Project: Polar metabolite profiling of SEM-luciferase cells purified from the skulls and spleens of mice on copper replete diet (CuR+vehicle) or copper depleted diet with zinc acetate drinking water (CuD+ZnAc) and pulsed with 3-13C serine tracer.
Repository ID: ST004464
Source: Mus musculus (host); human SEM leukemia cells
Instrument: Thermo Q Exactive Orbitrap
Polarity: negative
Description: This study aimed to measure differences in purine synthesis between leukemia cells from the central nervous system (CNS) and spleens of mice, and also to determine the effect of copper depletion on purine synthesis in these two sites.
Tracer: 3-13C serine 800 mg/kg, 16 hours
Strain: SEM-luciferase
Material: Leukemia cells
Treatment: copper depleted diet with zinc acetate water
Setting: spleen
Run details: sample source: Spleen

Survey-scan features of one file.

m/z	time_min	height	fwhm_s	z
153.020	6.14	8.0e5	7	-
378.989	6.14	7.7e5	13	-
537.010	6.14	6.9e5	16	-
83.025	6.14	6.6e5	89	-
728.995	6.14	6.3e5	12	-
318.738	6.14	4.7e5	7	-
383.969	6.14	4.2e5	12	-
406.994	6.14	3.8e5	12	-
533.985	6.14	3.2e5	6	-
76.012	6.14	3.2e5	10	-
281.249	6.14	2.6e5	5	-
390.038	6.15	2.7e6	14	-
286.920	6.15	2.3e6	30	-
291.036	6.15	1.7e6	17	-
110.025	6.15	8.8e5	111	-
203.020	6.15	8.0e5	13	-
219.015	6.15	7.8e5	30	-
319.004	6.15	6.9e5	8	-
316.041	6.15	6.7e5	14	-
318.933	6.15	6.7e5	10	-
291.009	6.15	6.5e5	13	-
730.994	6.15	5.0e5	8	-
122.007	6.15	4.6e5	10	-
273.006	6.15	4.1e5	17	-
244.008	6.15	4.0e5	24	-
359.063	6.15	3.0e5	17	-
91.250	6.15	3.0e5	9	-
384.976	6.15	2.8e5	9	-
146.018	6.15	2.6e5	14	-
120.999	6.17	2.4e6	10	-
127.004	6.17	2.4e6	9	-
165.997	6.17	2.3e6	13	-
333.047	6.17	2.1e6	14	1
386.974	6.17	1.6e6	12	-
287.042	6.17	1.4e6	15	-
146.046	6.17	8.9e5	13	-
782.950	6.17	8.2e5	10	-
123.015	6.17	7.5e5	10	-
200.057	6.17	5.6e5	12	-
351.961	6.17	4.8e5	12	-
407.065	6.17	4.4e5	9	-
237.062	6.17	4.3e5	30	-
154.981	6.17	3.9e5	17	-
256.047	6.17	3.3e5	14	-
241.021	6.19	3.0e6	9	-
245.039	6.19	3.0e6	136	-
150.002	6.19	2.0e6	9	-
254.016	6.19	1.9e6	14	-
167.005	6.19	1.9e6	9	-
155.000	6.19	1.8e6	25	-
275.041	6.19	1.5e6	20	-
189.022	6.19	1.4e6	7	-
197.031	6.19	1.2e6	9	-
187.026	6.19	1.0e6	13	-
231.052	6.19	1.0e6	15	-
503.050	6.19	9.6e5	10	-
236.005	6.19	8.0e5	15	-
189.041	6.19	7.5e5	18	-
334.991	6.19	7.4e5	8	-
201.982	6.19	6.1e5	13	-
381.971	6.19	5.9e5	14	-
573.093	6.19	4.9e5	17	-
237.488	6.19	4.7e5	8	-
699.013	6.19	4.2e5	9	-
410.048	6.19	3.7e5	8	-
465.071	6.19	3.5e5	13	-
307.971	6.19	3.4e5	18	-
495.064	6.19	3.0e5	8	-
115.004	6.21	3.2e6	13	-
265.057	6.21	3.1e6	14	1
380.987	6.21	3.1e6	17	1
219.051	6.21	2.1e6	12	-
593.961	6.21	1.8e6	10	1
249.062	6.21	1.3e6	45	-
296.476	6.21	1.2e6	12	-
247.046	6.21	1.1e6	18	-
288.918	6.21	1.0e6	28	-
274.481	6.21	7.6e5	12	-
125.025	6.21	7.5e5	24	-
379.979	6.21	5.9e5	22	-
408.048	6.21	4.9e5	21	-
319.988	6.21	4.7e5	12	-
108.004	6.21	4.0e5	32	-
291.975	6.21	3.7e5	25	-
243.024	6.21	2.8e5	9	-
85.030	6.23	3.3e6	52	-
192.024	6.23	3.0e6	21	-
126.905	6.23	2.6e6	15	-
277.057	6.23	2.6e6	21	-
460.079	6.23	1.9e6	18	-
159.030	6.23	1.4e6	22	-
293.052	6.23	1.4e6	16	-
216.016	6.23	1.2e6	45	-
423.060	6.23	9.2e5	14	-
193.024	6.23	7.5e5	16	-
278.014	6.23	6.2e5	13	-
137.025	6.23	6.0e5	70	-
152.036	6.23	5.6e5	77	-
679.020	6.23	5.3e5	14	-
389.073	6.23	5.1e5	13	-
